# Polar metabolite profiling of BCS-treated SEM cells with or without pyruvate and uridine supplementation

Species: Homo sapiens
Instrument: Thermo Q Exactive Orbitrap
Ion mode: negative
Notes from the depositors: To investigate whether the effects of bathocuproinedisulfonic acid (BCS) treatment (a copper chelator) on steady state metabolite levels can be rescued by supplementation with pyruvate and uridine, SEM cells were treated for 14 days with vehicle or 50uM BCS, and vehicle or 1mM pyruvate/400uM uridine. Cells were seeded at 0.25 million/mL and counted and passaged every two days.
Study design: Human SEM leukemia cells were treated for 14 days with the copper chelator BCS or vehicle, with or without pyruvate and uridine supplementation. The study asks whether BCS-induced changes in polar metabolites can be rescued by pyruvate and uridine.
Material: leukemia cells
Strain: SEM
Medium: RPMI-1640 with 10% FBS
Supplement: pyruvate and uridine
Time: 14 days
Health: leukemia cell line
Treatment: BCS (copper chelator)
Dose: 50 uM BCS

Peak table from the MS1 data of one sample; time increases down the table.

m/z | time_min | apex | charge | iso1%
441.049 | 10.08 | 3.2e5 | - | -
130.999 | 10.08 | 3.0e5 | - | -
520.990 | 10.08 | 2.2e5 | - | -
502.980 | 10.08 | 1.9e5 | - | -
281.028 | 10.08 | 1.5e5 | - | -
617.032 | 10.08 | 1.1e5 | - | -
135.971 | 10.08 | 9.2e4 | - | -
187.061 | 10.08 | 8.9e4 | - | -
208.046 | 10.08 | 8.7e4 | - | -
159.103 | 10.08 | 7.5e4 | - | -
86.033 | 10.08 | 7.5e4 | - | -
185.987 | 10.08 | 6.6e4 | - | -
126.020 | 10.08 | 6.3e4 | - | -
89.013 | 10.08 | 6.3e4 | - | -
317.049 | 10.08 | 5.7e4 | - | -
364.057 | 10.10 | 8.1e5 | - | -
71.014 | 10.10 | 6.8e5 | - | -
303.053 | 10.10 | 6.7e5 | - | -
346.046 | 10.10 | 5.4e5 | - | -
164.056 | 10.10 | 4.3e5 | - | -
136.040 | 10.10 | 2.4e5 | - | -
152.981 | 10.10 | 2.3e5 | - | -
487.100 | 10.10 | 2.3e5 | - | -
343.029 | 10.10 | 2.0e5 | - | -
428.027 | 10.10 | 2.0e5 | 1 | 20
405.029 | 10.10 | 2.0e5 | - | -
173.026 | 10.10 | 1.7e5 | - | -
361.040 | 10.10 | 1.7e5 | - | -
251.017 | 10.10 | 1.1e5 | - | -
216.020 | 10.10 | 9.2e4 | - | -
599.020 | 10.10 | 8.3e4 | 1 | 34
177.004 | 10.10 | 6.5e4 | - | -
464.991 | 10.10 | 6.1e4 | - | -
90.028 | 10.10 | 6.0e4 | - | -
337.023 | 10.10 | 5.4e4 | - | -
640.032 | 10.12 | 9.2e4 | 1 | 13
679.131 | 10.12 | 5.7e4 | - | -
423.039 | 10.13 | 4.2e5 | - | -
88.012 | 10.13 | 2.6e5 | - | -
95.980 | 10.13 | 1.9e5 | - | -
339.057 | 10.13 | 1.8e5 | - | -
103.040 | 10.13 | 1.8e5 | - | -
346.056 | 10.13 | 1.8e5 | - | -
191.027 | 10.13 | 1.6e5 | - | -
213.002 | 10.13 | 8.2e4 | - | -
533.065 | 10.13 | 7.6e4 | - | -
442.053 | 10.13 | 6.7e4 | - | -
697.141 | 10.13 | 6.7e4 | - | -
148.994 | 10.13 | 6.6e4 | - | -
462.994 | 10.13 | 6.5e4 | - | -
515.055 | 10.13 | 6.3e4 | - | -
273.038 | 10.13 | 5.9e4 | - | -
358.993 | 10.13 | 5.6e4 | - | -
381.014 | 10.15 | 1.6e5 | - | -
302.056 | 10.15 | 1.2e5 | - | -
73.029 | 10.15 | 6.0e5 | - | -
427.025 | 10.15 | 4.2e5 | - | -
323.029 | 10.15 | 3.9e5 | 1 | 14
217.016 | 10.15 | 2.9e5 | - | -
157.087 | 10.15 | 2.6e5 | - | -
348.046 | 10.15 | 2.5e5 | 1 | 28
129.024 | 10.15 | 1.9e5 | - | -
481.039 | 10.15 | 1.2e5 | - | -
393.037 | 10.15 | 1.1e5 | - | -
177.040 | 10.15 | 1.0e5 | - | -
78.959 | 10.15 | 1.0e5 | - | -
539.001 | 10.15 | 8.7e4 | - | -
129.058 | 10.15 | 8.3e4 | - | -
122.033 | 10.15 | 6.9e4 | - | -
109.029 | 10.15 | 6.8e4 | - | -
191.032 | 10.15 | 6.6e4 | - | -
313.044 | 10.15 | 6.5e4 | - | -
169.012 | 10.15 | 6.4e4 | - | -
307.212 | 10.15 | 6.3e4 | - | -
635.044 | 10.15 | 6.1e4 | 1 | 20
488.104 | 10.15 | 6.1e4 | - | -
447.992 | 10.15 | 5.8e4 | - | -
426.956 | 10.18 | 4.5e5 | 1 | 18
147.024 | 10.18 | 3.4e5 | - | -
303.035 | 10.18 | 2.1e5 | 2 | 22
461.024 | 10.18 | 1.5e5 | - | -
100.012 | 10.18 | 1.4e5 | - | -
395.027 | 10.18 | 1.3e5 | - | -
294.993 | 10.18 | 1.2e5 | - | -
505.030 | 10.18 | 1.0e5 | - | -
191.090 | 10.18 | 9.5e4 | - | -
408.058 | 10.18 | 9.3e4 | - | -
313.004 | 10.18 | 9.0e4 | - | -
113.061 | 10.18 | 8.8e4 | - | -
170.028 | 10.18 | 7.2e4 | - | -
399.023 | 10.18 | 6.5e4 | - | -
183.971 | 10.18 | 5.8e4 | - | -
362.042 | 10.20 | 7.9e4 | - | -
820.087 | 10.20 | 1.6e5 | - | -
628.059 | 10.20 | 1.6e5 | 1 | 29
487.021 | 10.20 | 9.1e4 | - | -
111.020 | 10.20 | 8.6e4 | - | -
423.057 | 10.20 | 8.2e4 | - | -
167.038 | 10.20 | 7.7e4 | - | -
521.993 | 10.20 | 6.7e4 | - | -
302.534 | 10.23 | 7.8e5 | 1 | 6
178.992 | 10.23 | 9.2e4 | - | -
163.113 | 10.23 | 8.0e4 | - | -
253.050 | 10.23 | 7.7e4 | - | -
342.076 | 10.23 | 6.3e4 | - | -
202.072 | 10.23 | 6.2e4 | - | -
260.992 | 10.25 | 8.3e5 | - | -
374.042 | 10.25 | 6.3e5 | - | -
350.976 | 10.25 | 6.3e5 | - | -
304.061 | 10.25 | 4.3e5 | - | -
426.935 | 10.25 | 4.1e5 | - | -
586.992 | 10.25 | 3.5e5 | - | -
506.059 | 10.25 | 3.4e5 | - | -
585.076 | 10.25 | 2.6e5 | - | -
331.072 | 10.25 | 2.6e5 | - | -
331.048 | 10.25 | 2.3e5 | - | -
320.062 | 10.25 | 1.6e5 | 1 | 17
362.993 | 10.25 | 1.6e5 | - | -
321.000 | 10.25 | 1.4e5 | - | -
275.014 | 10.25 | 1.3e5 | - | -
323.061 | 10.25 | 1.1e5 | - | -
601.074 | 10.25 | 1.0e5 | - | -
541.085 | 10.25 | 9.6e4 | - | -
327.032 | 10.25 | 9.1e4 | - | -
387.069 | 10.25 | 8.8e4 | - | -
278.998 | 10.25 | 7.5e4 | - | -
522.093 | 10.25 | 7.2e4 | - | -
550.120 | 10.25 | 7.2e4 | - | -
361.019 | 10.25 | 6.8e4 | - | -
295.886 | 10.25 | 6.7e4 | - | -
436.054 | 10.25 | 6.4e4 | - | -
389.034 | 10.25 | 6.3e4 | - | -
297.883 | 10.25 | 5.8e4 | - | -
613.143 | 10.25 | 2.6e5 | 1 | 23
127.040 | 10.25 | 7.9e4 | - | -
211.134 | 10.25 | 7.0e4 | - | -
440.999 | 10.25 | 6.6e4 | - | -
471.025 | 10.25 | 5.6e4 | - | -
425.038 | 10.27 | 1.2e6 | 1 | 13
424.042 | 10.27 | 3.8e5 | - | -
116.080 | 10.28 | 7.4e4 | - | -
154.981 | 10.28 | 7.2e4 | - | -
372.971 | 10.28 | 5.7e4 | - | -
341.073 | 10.30 | 4.2e5 | - | -
273.073 | 10.30 | 7.0e4 | - | -
123.999 | 10.30 | 6.5e5 | - | -
242.176 | 10.30 | 7.8e4 | - | -
175.035 | 10.30 | 5.5e4 | - | -
407.028 | 10.33 | 1.0e6 | 1 | 19
127.004 | 10.33 | 5.6e5 | - | -
406.031 | 10.33 | 2.8e5 | - | -
755.081 | 10.33 | 1.2e5 | - | -
399.042 | 10.33 | 1.0e5 | - | -
247.031 | 10.33 | 9.6e4 | - | -
390.981 | 10.33 | 8.1e4 | - | -
233.011 | 10.33 | 7.5e4 | - | -
200.174 | 10.33 | 6.8e4 | - | -
193.008 | 10.33 | 6.4e4 | - | -
453.993 | 10.33 | 6.0e4 | - | -
381.006 | 10.33 | 5.8e4 | - | -
118.998 | 10.33 | 5.6e4 | - | -
423.022 | 10.35 | 5.9e5 | 1 | 15
112.988 | 10.35 | 5.5e5 | - | -
422.026 | 10.35 | 1.9e5 | - | -
415.037 | 10.35 | 1.7e5 | 1 | 20
197.977 | 10.35 | 1.7e5 | - | -
421.024 | 10.35 | 1.3e5 | - | -
129.030 | 10.35 | 1.0e5 | - | -
177.092 | 10.35 | 9.8e4 | - | -
417.052 | 10.35 | 8.9e4 | - | -
578.960 | 10.35 | 8.4e4 | - | -
377.035 | 10.35 | 7.6e4 | - | -
167.038 | 10.35 | 7.4e4 | - | -
365.009 | 10.35 | 6.8e4 | - | -
231.051 | 10.35 | 5.4e4 | - | -
143.108 | 10.38 | 8.9e5 | - | -
459.001 | 10.38 | 9.4e4 | - | -
159.103 | 10.38 | 6.8e4 | - | -
197.973 | 10.38 | 6.6e4 | - | -
388.966 | 10.38 | 5.8e4 | - | -
228.997 | 10.41 | 3.2e5 | - | -
437.019 | 10.41 | 1.7e5 | 1 | 19
166.996 | 10.41 | 1.3e5 | - | -
310.988 | 10.41 | 7.2e4 | - | -
81.046 | 10.41 | 5.6e4 | - | -
127.004 | 10.43 | 6.8e5 | - | -
141.092 | 10.43 | 9.7e4 | - | -
153.092 | 10.43 | 7.0e4 | - | -
135.986 | 10.43 | 6.4e4 | - | -
275.125 | 10.43 | 6.0e4 | - | -
112.988 | 10.46 | 5.3e5 | - | -
175.032 | 10.46 | 1.2e5 | - | -
321.047 | 10.46 | 1.2e5 | - | -
173.118 | 10.46 | 7.4e4 | - | -
153.990 | 10.46 | 5.8e4 | - | -
164.035 | 10.46 | 5.8e4 | - | -
224.028 | 10.46 | 5.4e4 | - | -
185.987 | 10.48 | 5.5e4 | - | -
229.976 | 10.48 | 5.4e4 | - | -
248.973 | 10.51 | 3.6e5 | - | -
